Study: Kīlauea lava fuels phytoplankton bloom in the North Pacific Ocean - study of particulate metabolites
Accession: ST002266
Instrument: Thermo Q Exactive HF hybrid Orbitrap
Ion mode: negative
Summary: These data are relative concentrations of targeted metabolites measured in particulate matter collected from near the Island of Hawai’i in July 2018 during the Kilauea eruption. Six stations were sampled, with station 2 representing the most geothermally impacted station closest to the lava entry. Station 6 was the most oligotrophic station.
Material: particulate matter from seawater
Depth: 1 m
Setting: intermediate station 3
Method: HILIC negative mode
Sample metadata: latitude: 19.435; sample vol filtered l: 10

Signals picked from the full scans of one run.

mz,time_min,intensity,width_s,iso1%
260.7808,9.33,6.7e4,7,-
333.8596,9.35,7.7e4,7,-
283.6297,9.35,7.2e4,35,-
74.9926,9.36,2.9e5,23,-
102.0550,9.36,8.6e4,31,-
560.8764,9.36,7.3e4,10,-
156.9426,9.38,1.1e5,10,-
60.9761,9.38,9.9e4,14,-
150.9374,9.38,9.8e4,13,-
257.7339,9.40,3.0e5,6,-
61.0026,9.40,1.5e5,12,-
134.9597,9.40,9.0e4,10,-
79.9562,9.40,7.2e4,16,-
165.0187,9.41,3.0e5,38,-
261.7295,9.41,1.3e5,4,-
61.0051,9.41,8.4e4,12,-
84.0080,9.41,7.9e4,18,-
214.8323,9.41,6.5e4,6,-
259.7318,9.43,2.3e5,6,-
148.9611,9.43,1.1e5,10,-
255.7358,9.43,8.0e4,5,-
125.8992,9.44,2.7e5,12,-
414.1640,9.44,2.1e5,13,-
140.8717,9.44,1.3e5,36,-
77.9685,9.44,1.1e5,32,-
88.0029,9.44,1.0e5,46,-
142.0865,9.44,8.6e4,6,-
61.0105,9.44,7.9e4,6,-
213.7836,9.46,2.4e5,6,-
121.0285,9.46,2.3e5,41,-
176.8168,9.46,2.2e5,12,-
215.7814,9.46,1.6e5,6,-
211.7862,9.46,1.4e5,6,-
350.8676,9.46,1.0e5,9,-
178.8147,9.47,3.6e5,11,-
127.8964,9.47,9.7e4,16,-
118.9653,9.47,7.8e4,6,-
180.8125,9.49,1.9e5,12,-
260.9807,9.49,7.9e4,11,-
61.1145,9.50,3.6e5,4,-
138.8745,9.50,3.1e5,41,-
253.0933,9.50,2.7e5,15,-
61.0271,9.50,1.6e5,7,-
171.1384,9.50,5.8e4,10,-
60.8695,9.52,3.4e5,6,-
171.8309,9.52,3.0e5,16,-
335.0177,9.52,2.2e5,14,-
60.9569,9.52,1.5e5,33,-
255.8375,9.52,6.1e4,15,-
197.8076,9.55,1.6e5,14,-
252.8387,9.55,6.0e4,7,-
114.9352,9.56,2.7e5,50,-
258.9829,9.56,8.1e4,8,-
228.0702,9.56,5.7e4,27,-
333.0197,9.58,2.8e5,15,-
61.0268,9.58,1.4e5,9,-
417.1806,9.58,1.2e5,23,-
262.7845,9.58,6.5e4,12,-
229.0722,9.58,5.1e4,5,-
208.7891,9.59,6.8e4,8,-
168.8356,9.59,5.2e4,10,-
141.0661,9.61,1.6e5,11,-
96.9590,9.61,1.4e5,41,-
256.0598,9.61,9.2e4,12,-
173.8282,9.61,7.5e4,18,-
157.0501,9.61,5.6e4,20,-
143.0342,9.61,5.0e4,8,-
135.8939,9.62,3.1e5,32,-
217.0298,9.62,2.3e5,13,-
138.8593,9.62,1.3e5,48,-
230.9041,9.62,1.2e5,11,-
140.0708,9.62,1.1e5,21,-
256.0943,9.62,1.1e5,10,-
161.0450,9.62,1.1e5,20,-
258.8373,9.62,1.1e5,11,-
227.7902,9.62,1.0e5,11,-
215.0560,9.62,8.4e4,23,-
92.0495,9.62,7.9e4,23,-
115.0391,9.62,7.9e4,16,-
72.9919,9.62,7.4e4,21,-
326.0076,9.62,7.0e4,9,-
189.0766,9.62,6.5e4,25,-
184.9268,9.62,6.3e4,6,-
234.8028,9.62,6.0e4,8,-
161.8415,9.62,5.6e4,16,-
61.0022,9.64,3.1e5,3,-
61.1146,9.64,2.9e5,23,-
166.8348,9.64,1.7e5,33,-
176.8361,9.64,1.6e5,8,-
172.8412,9.64,1.5e5,9,-
182.9296,9.64,1.0e5,7,-
103.9979,9.64,8.5e4,56,-
258.0988,9.64,8.0e4,7,-
304.0164,9.64,7.2e4,31,-
232.9014,9.64,6.3e4,5,-
162.8418,9.65,3.7e5,34,-
238.1281,9.65,1.2e5,27,-
338.0063,9.65,1.1e5,6,-
82.9530,9.65,9.2e4,26,-
168.8316,9.65,7.0e4,31,-
98.0237,9.65,6.9e4,29,-
230.8014,9.65,6.4e4,19,-
331.0483,9.65,4.3e4,7,-
174.8388,9.67,2.3e5,11,-
159.9048,9.67,2.2e5,11,-
276.9321,9.67,1.8e5,35,-
259.9603,9.67,1.6e5,9,-
261.9574,9.67,1.5e5,7,-
132.8993,9.67,1.4e5,17,-
165.0399,9.67,1.1e5,16,-
170.8326,9.67,1.0e5,19,-
137.8910,9.67,9.2e4,31,-
182.0818,9.67,8.5e4,14,-
340.0031,9.67,8.5e4,7,-
324.0094,9.67,8.0e4,13,-
229.1083,9.67,7.6e4,11,-
415.9143,9.67,6.3e4,5,-
239.1132,9.67,4.4e4,18,-
164.8391,9.68,3.7e5,33,-
61.0169,9.68,2.6e5,9,-
61.0272,9.68,1.3e5,20,-
179.0557,9.68,9.8e4,10,-
319.1406,9.68,8.7e4,10,-
101.0233,9.68,7.3e4,49,-
332.8600,9.68,6.4e4,24,-
60.9673,9.70,1.5e5,10,-
206.8224,9.70,5.9e4,9,-
233.1547,9.70,4.3e4,9,-
173.0814,9.72,2.5e5,8,-
293.1766,9.72,1.5e5,25,-
61.0094,9.72,9.8e4,12,-
164.0347,9.72,8.1e4,19,-
60.9743,9.72,7.7e4,22,-
275.9367,9.72,6.6e4,14,-
419.1781,9.72,5.3e4,5,-
217.0246,9.72,4.8e4,7,-
229.0484,9.73,3.6e5,10,-
138.0413,9.73,3.6e5,11,-
150.0553,9.73,3.1e5,14,-
245.9636,9.73,1.6e5,9,-
331.9196,9.73,1.5e5,21,-
179.0205,9.73,1.4e5,9,-
247.9611,9.73,1.1e5,8,-
123.0303,9.73,1.1e5,14,-
215.0678,9.73,7.3e4,14,-
226.1086,9.73,6.7e4,11,-
106.9798,9.73,6.0e4,9,-
258.9213,9.75,3.9e5,41,-
170.9963,9.75,3.7e5,48,-
242.1036,9.75,2.3e5,27,-
211.9311,9.75,2.2e5,29,-
167.0336,9.75,2.1e5,8,-
231.0455,9.75,1.4e5,9,-
212.9284,9.75,1.3e5,19,-
129.0912,9.75,9.4e4,8,-
359.0759,9.75,8.7e4,17,-
128.0343,9.75,8.0e4,23,-
223.0602,9.75,7.7e4,14,-
306.0135,9.75,5.9e4,17,-
332.9164,9.76,2.7e5,22,-
204.0105,9.76,2.5e5,11,-
311.9127,9.76,1.5e5,27,-
130.9563,9.76,1.1e5,12,-
173.0453,9.76,3.9e4,11,-
328.1692,9.78,1.2e5,22,-
393.2788,9.78,1.0e5,20,-
147.0291,9.78,1.0e5,21,-
71.0126,9.78,7.3e4,26,-
149.0089,9.78,5.4e4,24,-
124.0143,9.78,4.9e4,13,-
181.0362,9.79,1.4e5,9,-
329.9233,9.79,1.4e5,18,-
257.9252,9.79,1.1e5,32,-
60.9571,9.79,9.3e4,11,-
152.8713,9.79,6.5e4,33,-
173.9569,9.79,6.4e4,43,-
228.8039,9.79,6.1e4,10,-
290.0073,9.79,5.8e4,21,-
129.0547,9.79,3.7e4,13,-
60.8696,9.81,2.3e5,10,-
214.0814,9.81,1.6e5,6,-
200.0927,9.81,9.9e4,19,-
226.0721,9.81,8.2e4,19,-
182.0315,9.81,4.8e4,14,-
277.9321,9.81,3.6e4,8,-
107.0352,9.82,1.3e5,14,-
313.9091,9.82,1.1e5,35,-
154.8684,9.82,5.6e4,19,-
236.7993,9.82,5.4e4,8,-
201.0765,9.82,4.8e4,15,-
188.0924,9.84,2.7e5,16,-
290.9064,9.84,8.8e4,28,-
114.9007,9.84,5.4e4,24,-
60.9781,9.84,5.1e4,7,-
155.9462,9.84,4.7e4,42,-
159.0657,9.84,4.5e4,12,-
178.8424,9.84,3.6e4,8,-
169.0976,9.85,2.6e5,28,-
336.8992,9.85,1.7e5,34,-
149.0447,9.85,1.5e5,8,-
